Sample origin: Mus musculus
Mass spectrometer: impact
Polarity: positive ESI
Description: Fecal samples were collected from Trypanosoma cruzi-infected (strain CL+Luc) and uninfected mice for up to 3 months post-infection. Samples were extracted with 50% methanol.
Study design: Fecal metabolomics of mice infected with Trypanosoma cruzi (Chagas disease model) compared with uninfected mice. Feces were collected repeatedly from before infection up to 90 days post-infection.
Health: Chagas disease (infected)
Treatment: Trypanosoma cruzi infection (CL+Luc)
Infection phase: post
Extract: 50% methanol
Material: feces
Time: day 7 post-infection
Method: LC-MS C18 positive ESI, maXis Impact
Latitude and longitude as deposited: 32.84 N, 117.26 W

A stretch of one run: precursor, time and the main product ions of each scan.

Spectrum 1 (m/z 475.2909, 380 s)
  ion 131.0780: 18
  ion 135.1232: 17
  ion 165.0966: 40
  ion 306.2830: 72
  ion 431.2489: 31
  ion 439.2820: 28
  ion 449.2580: 45
  ion 473.2941: 14
  ion 473.3259: 33
  ion 475.2912: 100

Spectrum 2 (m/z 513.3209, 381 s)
  ion 413.2309: 4
  ion 414.2370: 1
  ion 431.2472: 1
  ion 449.2595: 2
  ion 493.2946: 6
  ion 494.3021: 1
  ion 495.3074: 2
  ion 496.3162: 1
  ion 511.3047: 30
  ion 513.3204: 100

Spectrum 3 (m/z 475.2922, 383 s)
  ion 95.0924: 21
  ion 109.1085: 16
  ion 165.0958: 45
  ion 306.2809: 61
  ion 413.2381: 15
  ion 431.2494: 36
  ion 449.2607: 49
  ion 467.2766: 16
  ion 473.3267: 44
  ion 475.2900: 100

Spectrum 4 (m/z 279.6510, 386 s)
  ion 104.1134: 60
  ion 112.9972: 30
  ion 125.0053: 24
  ion 136.9364: 19
  ion 154.9469: 21
  ion 172.9586: 17
  ion 184.0787: 100
  ion 190.9657: 17
  ion 198.9725: 21
  ion 216.9809: 23

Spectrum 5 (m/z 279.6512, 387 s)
  ion 104.1140: 38
  ion 125.0063: 23
  ion 136.9374: 21
  ion 154.9468: 30
  ion 162.9522: 19
  ion 172.9574: 33
  ion 184.0783: 100
  ion 198.9709: 24
  ion 216.9833: 25
  ion 225.1360: 24

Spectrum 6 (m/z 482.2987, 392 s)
  ion 131.0758: 8
  ion 149.1020: 9
  ion 230.1217: 12
  ion 308.2972: 40
  ion 446.2886: 27
  ion 446.7918: 17
  ion 463.2807: 8
  ion 479.2767: 11
  ion 480.2810: 9
  ion 482.2991: 100

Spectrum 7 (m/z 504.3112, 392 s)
  ion 131.0773: 6
  ion 135.1227: 4
  ion 184.0770: 4
  ion 259.1384: 4
  ion 468.3016: 33
  ion 468.8014: 15
  ion 469.3026: 6
  ion 501.3599: 14
  ion 502.3513: 5
  ion 504.3132: 100

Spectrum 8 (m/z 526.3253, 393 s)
  ion 131.0761: 9
  ion 165.0957: 8
  ion 194.1122: 3
  ion 201.1022: 3
  ion 230.1207: 6
  ion 259.1423: 3
  ion 490.3138: 34
  ion 490.8161: 22
  ion 491.3193: 6
  ion 526.3243: 100

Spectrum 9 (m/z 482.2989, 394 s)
  ion 103.0812: 5
  ion 131.0773: 9
  ion 165.0957: 7
  ion 308.2980: 59
  ion 309.2994: 10
  ion 446.2850: 26
  ion 446.7917: 12
  ion 479.2842: 8
  ion 480.2821: 5
  ion 482.2989: 100

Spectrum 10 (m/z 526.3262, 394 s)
  ion 131.0755: 6
  ion 142.0306: 3
  ion 165.0953: 10
  ion 194.1104: 2
  ion 201.1006: 4
  ion 490.3128: 24
  ion 490.8176: 16
  ion 491.3211: 5
  ion 523.3293: 3
  ion 526.3234: 100

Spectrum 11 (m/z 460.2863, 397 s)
  ion 95.0929: 13
  ion 121.1073: 17
  ion 135.1221: 13
  ion 151.0806: 100
  ion 159.1229: 17
  ion 165.0955: 16
  ion 189.0997: 12
  ion 191.1128: 27
  ion 205.1268: 21
  ion 460.2860: 80

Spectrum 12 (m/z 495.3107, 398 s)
  ion 104.1131: 15
  ion 165.0974: 6
  ion 184.0784: 67
  ion 327.1967: 11
  ion 353.2046: 4
  ion 367.2232: 5
  ion 385.2339: 4
  ion 477.3079: 5
  ion 493.2939: 28
  ion 495.3100: 100

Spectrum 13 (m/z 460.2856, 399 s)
  ion 133.1069: 16
  ion 135.1233: 18
  ion 151.0812: 100
  ion 159.1225: 16
  ion 161.1382: 19
  ion 177.0956: 14
  ion 189.1312: 14
  ion 191.1134: 28
  ion 205.1275: 13
  ion 460.2852: 84

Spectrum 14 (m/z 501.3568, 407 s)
  ion 131.0770: 2
  ion 337.2738: 2
  ion 350.2407: 2
  ion 353.1989: 1
  ion 371.2138: 2
  ion 469.3649: 1
  ion 498.3299: 1
  ion 498.3571: 1
  ion 499.3761: 16
  ion 501.3568: 100

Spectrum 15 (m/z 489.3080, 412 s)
  ion 103.0448: 3
  ion 117.0971: 3
  ion 122.0332: 3
  ion 133.1067: 3
  ion 165.0977: 4
  ion 201.0989: 3
  ion 453.2979: 10
  ion 453.8092: 3
  ion 487.3418: 7
  ion 489.3067: 100

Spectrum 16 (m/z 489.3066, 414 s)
  ion 122.0323: 4
  ion 130.0570: 4
  ion 131.0778: 3
  ion 165.0950: 6
  ion 205.1279: 3
  ion 437.1863: 4
  ion 453.2962: 5
  ion 460.3000: 3
  ion 487.3312: 9
  ion 489.3067: 100

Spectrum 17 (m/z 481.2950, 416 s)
  ion 104.1134: 44
  ion 125.0050: 20
  ion 165.0966: 93
  ion 184.0775: 72
  ion 187.0402: 49
  ion 205.1272: 25
  ion 231.1423: 21
  ion 317.2487: 100
  ion 318.2523: 29
  ion 481.2943: 66

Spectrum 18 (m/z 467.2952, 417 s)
  ion 107.0914: 6
  ion 191.1073: 5
  ion 239.1401: 5
  ion 248.1458: 4
  ion 292.3081: 6
  ion 320.2107: 6
  ion 438.7870: 5
  ion 465.2504: 5
  ion 465.2984: 20
  ion 467.2943: 100

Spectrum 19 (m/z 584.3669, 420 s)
  ion 103.0833: 2
  ion 131.0766: 8
  ion 201.1041: 2
  ion 230.1252: 2
  ion 548.3560: 24
  ion 548.8546: 15
  ion 549.3568: 5
  ion 581.3734: 2
  ion 581.4390: 2
  ion 584.3681: 100

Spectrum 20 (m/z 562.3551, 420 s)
  ion 131.0766: 13
  ion 201.1001: 4
  ion 259.1422: 2
  ion 335.1910: 2
  ion 497.3219: 2
  ion 526.3436: 32
  ion 526.8460: 16
  ion 527.3495: 6
  ion 559.3253: 2
  ion 562.3538: 100

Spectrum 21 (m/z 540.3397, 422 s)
  ion 131.0758: 5
  ion 175.1406: 1
  ion 201.1024: 2
  ion 242.2890: 2
  ion 504.3302: 22
  ion 504.8329: 13
  ion 505.3349: 6
  ion 505.8296: 1
  ion 511.3362: 3
  ion 540.3406: 100

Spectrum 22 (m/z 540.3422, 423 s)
  ion 117.0979: 1
  ion 131.0756: 6
  ion 132.1106: 1
  ion 175.1392: 1
  ion 201.1007: 1
  ion 230.1234: 1
  ion 504.3331: 13
  ion 504.8304: 9
  ion 505.3265: 3
  ion 540.3401: 100

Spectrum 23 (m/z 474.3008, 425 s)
  ion 95.0925: 6
  ion 131.0771: 7
  ion 135.1219: 7
  ion 165.0958: 38
  ion 201.0103: 7
  ion 201.1012: 6
  ion 231.1404: 7
  ion 438.2898: 43
  ion 438.7930: 17
  ion 474.2997: 100

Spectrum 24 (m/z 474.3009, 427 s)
  ion 165.0962: 29
  ion 174.0973: 4
  ion 201.0996: 6
  ion 205.1255: 5
  ion 230.1177: 5
  ion 231.1417: 4
  ion 438.2909: 29
  ion 438.7954: 18
  ion 439.2921: 8
  ion 474.2990: 100

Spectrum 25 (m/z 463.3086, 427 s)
  ion 109.1072: 6
  ion 131.0778: 15
  ion 147.1224: 5
  ion 151.0811: 100
  ion 152.0837: 9
  ion 165.0961: 18
  ion 191.1091: 14
  ion 205.1287: 10
  ion 451.2761: 12
  ion 461.2826: 7

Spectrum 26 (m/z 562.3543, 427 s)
  ion 103.0468: 2
  ion 117.0979: 2
  ion 131.0746: 2
  ion 135.1216: 1
  ion 526.3382: 6
  ion 526.8431: 3
  ion 533.3472: 3
  ion 559.3279: 3
  ion 560.3339: 2
  ion 562.3522: 100

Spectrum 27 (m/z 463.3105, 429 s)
  ion 95.0930: 12
  ion 131.0740: 15
  ion 151.0807: 100
  ion 152.0835: 9
  ion 165.0955: 24
  ion 177.0937: 11
  ion 191.1101: 18
  ion 205.1265: 9
  ion 461.2758: 9
  ion 463.3061: 17

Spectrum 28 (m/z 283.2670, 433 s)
  ion 69.0780: 57
  ion 81.0768: 65
  ion 83.0928: 78
  ion 93.0767: 84
  ion 95.0918: 73
  ion 97.1082: 83
  ion 107.0922: 83
  ion 121.1071: 92
  ion 135.1223: 100
  ion 149.1382: 84

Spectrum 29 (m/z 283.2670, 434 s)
  ion 81.0770: 58
  ion 83.0924: 78
  ion 93.0765: 72
  ion 95.0930: 99
  ion 97.0715: 66
  ion 97.1078: 78
  ion 107.0918: 91
  ion 121.1073: 100
  ion 135.1230: 92
  ion 149.1379: 67

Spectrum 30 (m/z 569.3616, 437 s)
  ion 117.0965: 2
  ion 131.0781: 3
  ion 165.0967: 5
  ion 175.1381: 2
  ion 533.3531: 7
  ion 533.8492: 3
  ion 534.3508: 1
  ion 540.3598: 2
  ion 540.8602: 1
  ion 569.3613: 100

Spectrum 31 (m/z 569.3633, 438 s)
  ion 117.0968: 2
  ion 142.9445: 1
  ion 165.0957: 2
  ion 419.2281: 2
  ion 477.2702: 2
  ion 533.3529: 3
  ion 533.8519: 2
  ion 540.3541: 2
  ion 540.8636: 2
  ion 569.3619: 100

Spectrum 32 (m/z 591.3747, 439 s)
  ion 103.0454: 2
  ion 117.0968: 2
  ion 131.0760: 1
  ion 148.0080: 1
  ion 175.1385: 2
  ion 555.3608: 5
  ion 555.8716: 2
  ion 562.3722: 3
  ion 589.4040: 2
  ion 591.3749: 100

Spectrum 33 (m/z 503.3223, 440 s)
  ion 103.0820: 3
  ion 131.0765: 6
  ion 230.1255: 3
  ion 259.1428: 3
  ion 467.3133: 39
  ion 467.8143: 25
  ion 468.3185: 8
  ion 500.3420: 5
  ion 501.3561: 22
  ion 503.3223: 100

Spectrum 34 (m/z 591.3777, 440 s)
  ion 117.0975: 4
  ion 131.0771: 3
  ion 148.0121: 2
  ion 151.0795: 2
  ion 555.3627: 3
  ion 555.8594: 2
  ion 562.3749: 2
  ion 562.8719: 1
  ion 589.4010: 3
  ion 591.3757: 100

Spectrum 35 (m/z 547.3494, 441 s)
  ion 117.0969: 2
  ion 184.0780: 2
  ion 375.2017: 2
  ion 511.3356: 3
  ion 511.8434: 2
  ion 518.3436: 3
  ion 518.8483: 2
  ion 523.3331: 2
  ion 545.3614: 2
  ion 547.3486: 100

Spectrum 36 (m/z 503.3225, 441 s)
  ion 122.0340: 7
  ion 131.0767: 8
  ion 403.2274: 3
  ion 467.3104: 33
  ion 467.8121: 22
  ion 468.3163: 6
  ion 468.8167: 2
  ion 500.3784: 5
  ion 501.3566: 58
  ion 503.3217: 100

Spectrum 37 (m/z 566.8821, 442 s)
  ion 117.0973: 100
  ion 165.0963: 86
  ion 175.1371: 68
  ion 313.2000: 72
  ion 361.1876: 74
  ion 533.3467: 89
  ion 535.3049: 77
  ion 540.3614: 96
  ion 540.8552: 82
  ion 565.3364: 67

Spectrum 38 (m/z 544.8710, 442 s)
  ion 87.0499: 45
  ion 117.0980: 70
  ion 317.1649: 67
  ion 375.2019: 56
  ion 505.3165: 44
  ion 511.3354: 69
  ion 511.8347: 42
  ion 518.3475: 100
  ion 523.3331: 65
  ion 543.3256: 61

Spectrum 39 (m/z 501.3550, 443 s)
  ion 131.0760: 2
  ion 201.1030: 1
  ion 467.3089: 7
  ion 467.8118: 6
  ion 468.3069: 1
  ion 498.3338: 2
  ion 498.3635: 2
  ion 499.3426: 8
  ion 499.3762: 8
  ion 501.3568: 100

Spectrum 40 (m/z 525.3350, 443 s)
  ion 104.1129: 3
  ion 117.0948: 2
  ion 184.0787: 15
  ion 371.1997: 2
  ion 447.2520: 2
  ion 489.3283: 3
  ion 489.8165: 2
  ion 496.3324: 5
  ion 496.8391: 4
  ion 525.3346: 100

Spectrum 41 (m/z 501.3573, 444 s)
  ion 131.0767: 2
  ion 467.3117: 5
  ion 467.8107: 4
  ion 468.3080: 2
  ion 483.3391: 1
  ion 498.3209: 1
  ion 498.3559: 1
  ion 499.3431: 6
  ion 499.3777: 5
  ion 501.3575: 100

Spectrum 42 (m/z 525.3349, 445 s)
  ion 117.0969: 2
  ion 184.0781: 10
  ion 389.2207: 4
  ion 447.2665: 2
  ion 489.3291: 2
  ion 496.3328: 5
  ion 496.8363: 3
  ion 505.3282: 2
  ion 522.2978: 2
  ion 525.3350: 100

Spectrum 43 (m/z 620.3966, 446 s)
  ion 117.0995: 3
  ion 131.0759: 14
  ion 321.2429: 6
  ion 322.2440: 2
  ion 353.2049: 2
  ion 584.3840: 20
  ion 584.8898: 16
  ion 585.3894: 7
  ion 617.4099: 2
  ion 620.3949: 100

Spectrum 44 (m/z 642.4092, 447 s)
  ion 131.0760: 6
  ion 165.0964: 9
  ion 175.1367: 3
  ion 346.2742: 3
  ion 469.3666: 12
  ion 470.3693: 4
  ion 606.3983: 10
  ion 606.8990: 10
  ion 607.3990: 3
  ion 642.4079: 100

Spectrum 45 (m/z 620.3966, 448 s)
  ion 103.0811: 2
  ion 117.0991: 2
  ion 131.0770: 10
  ion 175.1367: 2
  ion 371.2132: 2
  ion 584.3807: 10
  ion 584.8833: 9
  ion 585.3835: 3
  ion 617.3969: 3
  ion 620.3963: 100

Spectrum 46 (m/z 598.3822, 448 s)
  ion 103.0830: 3
  ion 117.0976: 2
  ion 131.0754: 9
  ion 175.1367: 2
  ion 279.2384: 1
  ion 299.2627: 1
  ion 562.3736: 14
  ion 562.8754: 10
  ion 563.3745: 5
  ion 598.3819: 100

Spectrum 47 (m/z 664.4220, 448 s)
  ion 117.0961: 5
  ion 131.0767: 4
  ion 175.1376: 2
  ion 628.4136: 5
  ion 628.9108: 3
  ion 635.4242: 3
  ion 661.4555: 2
  ion 662.3954: 2
  ion 662.4646: 3
  ion 664.4203: 100

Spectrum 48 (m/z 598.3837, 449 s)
  ion 103.0458: 1
  ion 103.0797: 1
  ion 117.0964: 2
  ion 131.0760: 5
  ion 175.1418: 2
  ion 562.3708: 7
  ion 562.8766: 3
  ion 563.3777: 2
  ion 569.3791: 2
  ion 598.3826: 100

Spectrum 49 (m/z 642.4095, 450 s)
  ion 117.0966: 4
  ion 165.0970: 3
  ion 175.1385: 3
  ion 233.1769: 2
  ion 469.3686: 5
  ion 507.2798: 1
  ion 606.3954: 4
  ion 613.9075: 2
  ion 623.3631: 2
  ion 642.4086: 100

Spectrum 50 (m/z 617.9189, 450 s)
  ion 117.0969: 60
  ion 131.0754: 55
  ion 175.1381: 55
  ion 579.3294: 31
  ion 584.3867: 100
  ion 584.8884: 42
  ion 591.3922: 73
  ion 591.8931: 32
  ion 614.4010: 29
  ion 616.3427: 28

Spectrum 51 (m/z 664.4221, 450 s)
  ion 117.0970: 6
  ion 131.0760: 3
  ion 157.1274: 2
  ion 175.1378: 3
  ion 233.1828: 2
  ion 628.4126: 2
  ion 628.9065: 3
  ion 635.4207: 2
  ion 661.4603: 2
  ion 664.4214: 100

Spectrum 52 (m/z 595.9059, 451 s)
  ion 87.0529: 32
  ion 117.0971: 76
  ion 175.1387: 56
  ion 233.1760: 38
  ion 361.1858: 54
  ion 535.3073: 39
  ion 562.3725: 80
  ion 562.8745: 48
  ion 569.3836: 100
  ion 569.8894: 37

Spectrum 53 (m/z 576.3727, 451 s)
  ion 103.0467: 1
  ion 117.0975: 3
  ion 131.0774: 2
  ion 175.1378: 2
  ion 540.3599: 4
  ion 540.8624: 3
  ion 541.3580: 2
  ion 547.3675: 3
  ion 547.8638: 2
  ion 576.3708: 100

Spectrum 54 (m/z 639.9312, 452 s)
  ion 117.0976: 39
  ion 131.0764: 36
  ion 165.0955: 67
  ion 175.1388: 42
  ion 606.4009: 44
  ion 613.4049: 58
  ion 613.9039: 44
  ion 636.4202: 100
  ion 636.9241: 73
  ion 637.4287: 40

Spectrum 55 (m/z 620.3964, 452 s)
  ion 103.0450: 2
  ion 117.0967: 3
  ion 165.0966: 3
  ion 175.1382: 2
  ion 289.1292: 2
  ion 405.2079: 2
  ion 584.8848: 2
  ion 591.3920: 3
  ion 591.8922: 2
  ion 620.3954: 100

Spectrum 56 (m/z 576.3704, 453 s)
  ion 117.0971: 3
  ion 175.1375: 1
  ion 375.1983: 1
  ion 433.2461: 1
  ion 540.3549: 2
  ion 540.8605: 2
  ion 547.3647: 1
  ion 547.8665: 1
  ion 549.3217: 1
  ion 576.3689: 100

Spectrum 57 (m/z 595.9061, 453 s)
  ion 103.0456: 48
  ion 117.0977: 99
  ion 175.1387: 68
  ion 303.1452: 41
  ion 419.2311: 37
  ion 477.2752: 40
  ion 562.3706: 44
  ion 569.3821: 100
  ion 569.8787: 39
  ion 593.3500: 48

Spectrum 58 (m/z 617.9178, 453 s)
  ion 103.0458: 64
  ion 117.0954: 85
  ion 175.1405: 81
  ion 584.3882: 60
  ion 591.3939: 72
  ion 591.8968: 87
  ion 614.4153: 100
  ion 614.9092: 69
  ion 615.4164: 66
  ion 616.3539: 51

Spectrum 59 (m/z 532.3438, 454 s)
  ion 103.0835: 2
  ion 131.0742: 6
  ion 135.1244: 2
  ion 201.1000: 2
  ion 447.2970: 3
  ion 487.3160: 2
  ion 496.3333: 50
  ion 496.8338: 27
  ion 497.3362: 8
  ion 532.3425: 100

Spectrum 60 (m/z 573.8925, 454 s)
  ion 103.0444: 43
  ion 117.0963: 76
  ion 175.1369: 54
  ion 233.1789: 34
  ion 433.2423: 47
  ion 491.2854: 44
  ion 540.3545: 54
  ion 547.3660: 100
  ion 549.3242: 37
  ion 572.3298: 35

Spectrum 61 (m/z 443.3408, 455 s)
  ion 95.0922: 11
  ion 147.1217: 16
  ion 161.1387: 20
  ion 163.1522: 15
  ion 165.0977: 26
  ion 175.1535: 10
  ion 187.1520: 10
  ion 203.1844: 17
  ion 215.1831: 13
  ion 443.3364: 100

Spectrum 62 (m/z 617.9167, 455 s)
  ion 117.0967: 100
  ion 131.0756: 54
  ion 175.1379: 38
  ion 584.3798: 52
  ion 584.8927: 46
  ion 591.3921: 59
  ion 591.8878: 40
  ion 614.4052: 77
  ion 614.9092: 59
  ion 615.3990: 70

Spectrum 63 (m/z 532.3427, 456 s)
  ion 119.0909: 2
  ion 131.0763: 6
  ion 161.1356: 3
  ion 403.2403: 2
  ion 496.3336: 47
  ion 496.8332: 18
  ion 497.3332: 10
  ion 529.3600: 4
  ion 532.3436: 100

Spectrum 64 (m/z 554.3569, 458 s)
  ion 117.0982: 3
  ion 175.1380: 2
  ion 331.1791: 1
  ion 389.2196: 1
  ion 447.2542: 2
  ion 505.3074: 2
  ion 519.3453: 1
  ion 525.3527: 6
  ion 525.8493: 4
  ion 554.3560: 100

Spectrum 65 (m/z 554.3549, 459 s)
  ion 117.0981: 2
  ion 142.9430: 2
  ion 255.1621: 2
  ion 313.2033: 2
  ion 389.2169: 3
  ion 447.2603: 3
  ion 505.2981: 1
  ion 525.3529: 4
  ion 525.8525: 3
  ion 554.3558: 100

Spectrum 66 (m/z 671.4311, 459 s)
  ion 103.0828: 2
  ion 117.0958: 4
  ion 131.0755: 8
  ion 175.1391: 4
  ion 189.1203: 2
  ion 635.4228: 8
  ion 635.9190: 7
  ion 636.4333: 3
  ion 669.4041: 2
  ion 671.4294: 100

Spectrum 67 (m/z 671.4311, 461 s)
  ion 103.0821: 1
  ion 117.0974: 5
  ion 131.0775: 4
  ion 175.1372: 3
  ion 189.1175: 1
  ion 233.1772: 2
  ion 449.2368: 1
  ion 635.4203: 6
  ion 635.9142: 4
  ion 671.4316: 100

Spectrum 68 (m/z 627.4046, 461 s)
  ion 103.0457: 2
  ion 117.0993: 3
  ion 131.0764: 8
  ion 175.1370: 3
  ion 313.1946: 2
  ion 327.1845: 2
  ion 591.3925: 10
  ion 591.8890: 7
  ion 592.3977: 4
  ion 627.4040: 100

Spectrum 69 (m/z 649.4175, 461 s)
  ion 117.0977: 5
  ion 131.0769: 5
  ion 175.1394: 4
  ion 189.1187: 2
  ion 233.1812: 2
  ion 613.4027: 5
  ion 613.9083: 3
  ion 646.4171: 2
  ion 647.4268: 2
  ion 649.4174: 100

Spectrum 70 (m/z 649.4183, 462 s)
  ion 103.0466: 2
  ion 117.0979: 5
  ion 131.0766: 2
  ion 175.1391: 3
  ion 233.1790: 2
  ion 463.2510: 2
  ion 613.4031: 3
  ion 613.9028: 2
  ion 620.4139: 2
  ion 649.4170: 100

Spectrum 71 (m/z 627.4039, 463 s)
  ion 103.0456: 2
  ion 117.0966: 4
  ion 131.0746: 3
  ion 175.1377: 3
  ion 233.1788: 2
  ion 361.1893: 2
  ion 591.3925: 3
  ion 598.4012: 2
  ion 598.9009: 2
  ion 627.4037: 100

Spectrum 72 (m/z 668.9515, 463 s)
  ion 103.0465: 37
  ion 117.0975: 94
  ion 175.1385: 62
  ion 233.1798: 31
  ion 449.2310: 36
  ion 642.4313: 46
  ion 642.9313: 29
  ion 664.9445: 31
  ion 665.4365: 100
  ion 665.9445: 77

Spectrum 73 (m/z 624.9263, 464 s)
  ion 117.0963: 100
  ion 175.1371: 88
  ion 233.1783: 46
  ion 361.1878: 41
  ion 419.2307: 51
  ion 477.2717: 41
  ion 591.3976: 51
  ion 598.4036: 80
  ion 598.9055: 64
  ion 622.0308: 70

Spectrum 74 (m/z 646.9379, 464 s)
  ion 117.0972: 100
  ion 131.0746: 33
  ion 175.1393: 88
  ion 347.1707: 37
  ion 405.2150: 38
  ion 463.2470: 37
  ion 620.4100: 40
  ion 620.9127: 45
  ion 637.3826: 33
  ion 643.4294: 67

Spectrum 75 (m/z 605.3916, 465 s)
  ion 108.0917: 2
  ion 117.0969: 4
  ion 165.0962: 5
  ion 175.1368: 2
  ion 433.2450: 2
  ion 549.3203: 1
  ion 569.3821: 2
  ion 569.8809: 2
  ion 602.3707: 2
  ion 605.3906: 100

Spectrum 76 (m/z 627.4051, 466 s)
  ion 103.0447: 1
  ion 117.0972: 4
  ion 175.1371: 2
  ion 361.1863: 1
  ion 419.2276: 2
  ion 477.2689: 1
  ion 535.3109: 2
  ion 598.4028: 2
  ion 598.9024: 2
  ion 627.4038: 100

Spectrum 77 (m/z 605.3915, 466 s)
  ion 103.0461: 2
  ion 117.0980: 3
  ion 165.0971: 6
  ion 175.1386: 2
  ion 433.2424: 2
  ion 491.2836: 1
  ion 569.3782: 2
  ion 576.3859: 3
  ion 576.8878: 1
  ion 605.3912: 100

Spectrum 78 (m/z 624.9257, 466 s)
  ion 117.0974: 87
  ion 175.1384: 100
  ion 361.1836: 45
  ion 419.2269: 56
  ion 477.2699: 49
  ion 593.3497: 57
  ion 598.4011: 59
  ion 621.4130: 74
  ion 621.9151: 44
  ion 622.0344: 82

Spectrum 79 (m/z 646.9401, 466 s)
  ion 117.0969: 74
  ion 175.1382: 67
  ion 233.1794: 35
  ion 347.1687: 41
  ion 405.2155: 39
  ion 471.3853: 67
  ion 620.4125: 52
  ion 620.9135: 34
  ion 643.4303: 100
  ion 643.9328: 45

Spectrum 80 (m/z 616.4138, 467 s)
  ion 103.0458: 58
  ion 117.0975: 64
  ion 175.1383: 58
  ion 361.1888: 54
  ion 419.2268: 51
  ion 477.2698: 53
  ion 593.3569: 54
  ion 612.8825: 65
  ion 613.3797: 100
  ion 613.8796: 45

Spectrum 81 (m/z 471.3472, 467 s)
  ion 151.0786: 5
  ion 165.0942: 12
  ion 175.1517: 6
  ion 321.2802: 7
  ion 469.3381: 5
  ion 471.3460: 100

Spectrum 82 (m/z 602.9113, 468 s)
  ion 99.0865: 51
  ion 103.0452: 85
  ion 117.0971: 100
  ion 165.0965: 53
  ion 175.1368: 70
  ion 375.2043: 54
  ion 491.2852: 44
  ion 576.3902: 91
  ion 576.8889: 78
  ion 601.3646: 48

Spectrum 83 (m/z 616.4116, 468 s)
  ion 117.0980: 46
  ion 147.0690: 31
  ion 175.1363: 27
  ion 419.2325: 37
  ion 477.2639: 34
  ion 593.3495: 37
  ion 612.8809: 39
  ion 613.3760: 100
  ion 613.8806: 45
  ion 614.3796: 45

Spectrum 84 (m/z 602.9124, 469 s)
  ion 117.0972: 100
  ion 175.1383: 71
  ion 313.2005: 51
  ion 375.2035: 58
  ion 433.2444: 50
  ion 491.2841: 45
  ion 549.3251: 39
  ion 576.3893: 54
  ion 599.4037: 83
  ion 599.9032: 61

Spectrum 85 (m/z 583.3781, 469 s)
  ion 117.0973: 2
  ion 131.0748: 2
  ion 175.1384: 3
  ion 447.2661: 2
  ion 547.3705: 2
  ion 554.3767: 7
  ion 554.8718: 2
  ion 563.3506: 2
  ion 581.3203: 2
  ion 583.3766: 100

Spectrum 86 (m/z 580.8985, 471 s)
  ion 117.0979: 100
  ion 331.1734: 27
  ion 389.2169: 40
  ion 447.2622: 27
  ion 554.3754: 87
  ion 554.8685: 63
  ion 563.3431: 43
  ion 577.3929: 32
  ion 577.8821: 28
  ion 579.3518: 28

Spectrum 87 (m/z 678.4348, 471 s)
  ion 103.0823: 3
  ion 117.0941: 4
  ion 131.0769: 15
  ion 165.0951: 3
  ion 189.1187: 3
  ion 642.4266: 11
  ion 642.9314: 8
  ion 643.4324: 3
  ion 676.4205: 4
  ion 678.4354: 100

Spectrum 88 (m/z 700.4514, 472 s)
  ion 117.0975: 6
  ion 131.0750: 3
  ion 175.1390: 4
  ion 186.1298: 2
  ion 233.1785: 2
  ion 447.2981: 2
  ion 664.4377: 2
  ion 664.9427: 2
  ion 671.4387: 2
  ion 700.4501: 100

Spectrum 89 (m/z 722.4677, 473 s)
  ion 117.0973: 5
  ion 131.0762: 2
  ion 175.1373: 3
  ion 186.1285: 2
  ion 233.1800: 4
  ion 447.2977: 2
  ion 551.3059: 2
  ion 609.3515: 2
  ion 686.9590: 2
  ion 722.4642: 100

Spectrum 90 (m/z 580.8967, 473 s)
  ion 117.0954: 61
  ion 175.1009: 29
  ion 331.1755: 32
  ion 389.2153: 48
  ion 447.2579: 40
  ion 554.3761: 100
  ion 554.8741: 52
  ion 577.4017: 40
  ion 577.8931: 30
  ion 578.4037: 30

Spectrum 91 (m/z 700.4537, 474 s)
  ion 103.0469: 2
  ion 117.0972: 7
  ion 175.1367: 5
  ion 233.1788: 2
  ion 313.2002: 2
  ion 391.1959: 2
  ion 449.2395: 2
  ion 565.3195: 3
  ion 681.4058: 2
  ion 700.4503: 100

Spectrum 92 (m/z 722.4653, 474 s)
  ion 99.0871: 2
  ion 103.0458: 2
  ion 117.0977: 7
  ion 131.0764: 2
  ion 157.1097: 2
  ion 175.1373: 4
  ion 186.1280: 3
  ion 609.3500: 2
  ion 667.3823: 2
  ion 722.4646: 100

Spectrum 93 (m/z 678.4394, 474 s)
  ion 117.0971: 4
  ion 131.0760: 2
  ion 175.1370: 3
  ion 313.2021: 2
  ion 389.2589: 2
  ion 405.2120: 1
  ion 463.2505: 2
  ion 637.3806: 1
  ion 642.4305: 2
  ion 678.4371: 100

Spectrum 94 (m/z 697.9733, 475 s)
  ion 117.0985: 50
  ion 157.1289: 25
  ion 175.1380: 64
  ion 186.1310: 36
  ion 233.1806: 25
  ion 391.1940: 23
  ion 449.2362: 26
  ion 623.3663: 22
  ion 694.4632: 100
  ion 694.9628: 25

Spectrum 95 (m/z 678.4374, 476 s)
  ion 117.0973: 5
  ion 175.1380: 3
  ion 233.1777: 2
  ion 347.1723: 2
  ion 389.2488: 1
  ion 463.2558: 2
  ion 521.3015: 2
  ion 579.3340: 1
  ion 649.4295: 1
  ion 678.4365: 100

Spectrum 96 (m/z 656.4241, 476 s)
  ion 117.0970: 4
  ion 157.1256: 2
  ion 175.1384: 4
  ion 186.1283: 2
  ion 233.1771: 2
  ion 477.2669: 2
  ion 535.3093: 2
  ion 593.3506: 2
  ion 627.4254: 2
  ion 656.4226: 100

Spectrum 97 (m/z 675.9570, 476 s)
  ion 117.0965: 83
  ion 131.0755: 45
  ion 175.1377: 100
  ion 233.1791: 52
  ion 463.2502: 37
  ion 521.2949: 32
  ion 637.3815: 32
  ion 649.4326: 35
  ion 672.4498: 96
  ion 672.9543: 44

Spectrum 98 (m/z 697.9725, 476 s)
  ion 117.0968: 29
  ion 157.1071: 16
  ion 158.0802: 15
  ion 175.1385: 27
  ion 233.1792: 15
  ion 333.1573: 15
  ion 681.4056: 16
  ion 693.9536: 16
  ion 694.4644: 100
  ion 694.9605: 37

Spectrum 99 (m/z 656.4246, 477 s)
  ion 117.0970: 4
  ion 175.1371: 3
  ion 361.1837: 2
  ion 389.2535: 2
  ion 419.2283: 2
  ion 477.2692: 1
  ion 535.3096: 2
  ion 627.4224: 2
  ion 651.3925: 2
  ion 656.4243: 100

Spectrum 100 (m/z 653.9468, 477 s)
  ion 103.0452: 32
  ion 117.0972: 100
  ion 175.1370: 54
  ion 233.1795: 32
  ion 361.1871: 44
  ion 477.2665: 32
  ion 627.4218: 40
  ion 627.9234: 33
  ion 650.4294: 55
  ion 651.3892: 39

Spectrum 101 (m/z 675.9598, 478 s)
  ion 103.0459: 31
  ion 117.0966: 79
  ion 175.1378: 49
  ion 347.1720: 33
  ion 463.2516: 47
  ion 521.2961: 38
  ion 579.3403: 33
  ion 637.3826: 38
  ion 672.4479: 100
  ion 672.9479: 53

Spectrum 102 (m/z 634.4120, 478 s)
  ion 117.0965: 4
  ion 175.1385: 3
  ion 233.1766: 2
  ion 375.2036: 2
  ion 433.2442: 2
  ion 491.2789: 2
  ion 605.4025: 3
  ion 605.9152: 2
  ion 607.3657: 2
  ion 634.4107: 100

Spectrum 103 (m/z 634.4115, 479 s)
  ion 117.0972: 4
  ion 175.1378: 2
  ion 389.2517: 2
  ion 433.2451: 2
  ion 491.2856: 1
  ion 549.3207: 2
  ion 605.4089: 2
  ion 605.9068: 2
  ion 606.4103: 2
  ion 634.4112: 100

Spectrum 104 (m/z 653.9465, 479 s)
  ion 87.0510: 33
  ion 103.0453: 34
  ion 117.0971: 100
  ion 175.1383: 62
  ion 477.2712: 31
  ion 593.3510: 39
  ion 627.4218: 36
  ion 650.4393: 78
  ion 650.9426: 36
  ion 651.3918: 35

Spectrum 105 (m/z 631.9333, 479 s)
  ion 103.0454: 53
  ion 117.0964: 100
  ion 175.1375: 75
  ion 233.1775: 34
  ion 317.1617: 38
  ion 375.2004: 38
  ion 389.2509: 53
  ion 605.4108: 39
  ion 607.3690: 40
  ion 628.4315: 40

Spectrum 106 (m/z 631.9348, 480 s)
  ion 103.0465: 58
  ion 117.0978: 100
  ion 157.1281: 41
  ion 175.1389: 67
  ion 233.1806: 40
  ion 491.2876: 38
  ion 605.4169: 53
  ion 605.9152: 45
  ion 607.3620: 34
  ion 628.4248: 48

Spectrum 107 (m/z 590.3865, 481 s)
  ion 117.0965: 5
  ion 131.0768: 9
  ion 389.2571: 4
  ion 532.6965: 4
  ion 554.3740: 40
  ion 554.8781: 21
  ion 555.3785: 8
  ion 555.8776: 5
  ion 587.3834: 4
  ion 590.3857: 100

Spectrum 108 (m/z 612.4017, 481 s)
  ion 117.0976: 5
  ion 131.0748: 4
  ion 175.1381: 5
  ion 279.2397: 3
  ion 389.2218: 3
  ion 447.2603: 3
  ion 505.2944: 2
  ion 552.3552: 3
  ion 583.3981: 5
  ion 612.3987: 100

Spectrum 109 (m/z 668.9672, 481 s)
  ion 99.0851: 26
  ion 103.0468: 23
  ion 117.0968: 60
  ion 131.0767: 61
  ion 175.1391: 40
  ion 463.2500: 23
  ion 634.4148: 81
  ion 634.9108: 42
  ion 635.4104: 40
  ion 667.4195: 100

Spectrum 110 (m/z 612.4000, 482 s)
  ion 87.0506: 2
  ion 117.0963: 2
  ion 175.1378: 3
  ion 279.2375: 2
  ion 389.2523: 2
  ion 447.2622: 3
  ion 505.3019: 3
  ion 583.3978: 3
  ion 583.8990: 4
  ion 612.3989: 100

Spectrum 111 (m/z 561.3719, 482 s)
  ion 117.0976: 14
  ion 175.1380: 13
  ion 331.2191: 8
  ion 389.2543: 13
  ion 447.2940: 7
  ion 506.3402: 11
  ion 525.3562: 60
  ion 525.8514: 37
  ion 526.3610: 14
  ion 559.3845: 100

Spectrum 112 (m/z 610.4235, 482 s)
  ion 117.0972: 66
  ion 157.1103: 35
  ion 233.1801: 34
  ion 389.2201: 54
  ion 447.2941: 42
  ion 563.3429: 42
  ion 583.3946: 100
  ion 583.9008: 65
  ion 607.0552: 59
  ion 607.3880: 64

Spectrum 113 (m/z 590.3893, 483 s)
  ion 103.0815: 4
  ion 117.0968: 8
  ion 131.0780: 14
  ion 175.1404: 4
  ion 447.2947: 8
  ion 554.3729: 20
  ion 554.8804: 19
  ion 555.3789: 16
  ion 587.3782: 7
  ion 590.3834: 100

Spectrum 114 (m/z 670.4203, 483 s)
  ion 99.0870: 7
  ion 103.0807: 6
  ion 117.0970: 10
  ion 131.0759: 19
  ion 634.4112: 23
  ion 634.9167: 18
  ion 667.4122: 17
  ion 667.9156: 13
  ion 668.4274: 6
  ion 670.4235: 100

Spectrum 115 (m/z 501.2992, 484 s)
  ion 197.0857: 2
  ion 481.3427: 2
  ion 498.3629: 6
  ion 499.2331: 3
  ion 499.3406: 100
  ion 501.2996: 97

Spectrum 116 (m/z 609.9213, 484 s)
  ion 117.0598: 51
  ion 117.0973: 73
  ion 175.1390: 44
  ion 325.2146: 79
  ion 326.2197: 50
  ion 447.2564: 38
  ion 505.3037: 50
  ion 583.3927: 100
  ion 583.8959: 47
  ion 607.3956: 58

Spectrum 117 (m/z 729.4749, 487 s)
  ion 103.0463: 2
  ion 117.0968: 7
  ion 175.1393: 5
  ion 186.1290: 3
  ion 233.1803: 3
  ion 333.1586: 2
  ion 391.1927: 2
  ion 623.3616: 3
  ion 681.4068: 3
  ion 729.4717: 100

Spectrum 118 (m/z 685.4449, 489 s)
  ion 99.0876: 2
  ion 117.0963: 5
  ion 175.1382: 4
  ion 233.1811: 2
  ion 389.2531: 2
  ion 419.2289: 2
  ion 477.2699: 2
  ion 593.3540: 2
  ion 651.3908: 3
  ion 685.4449: 100
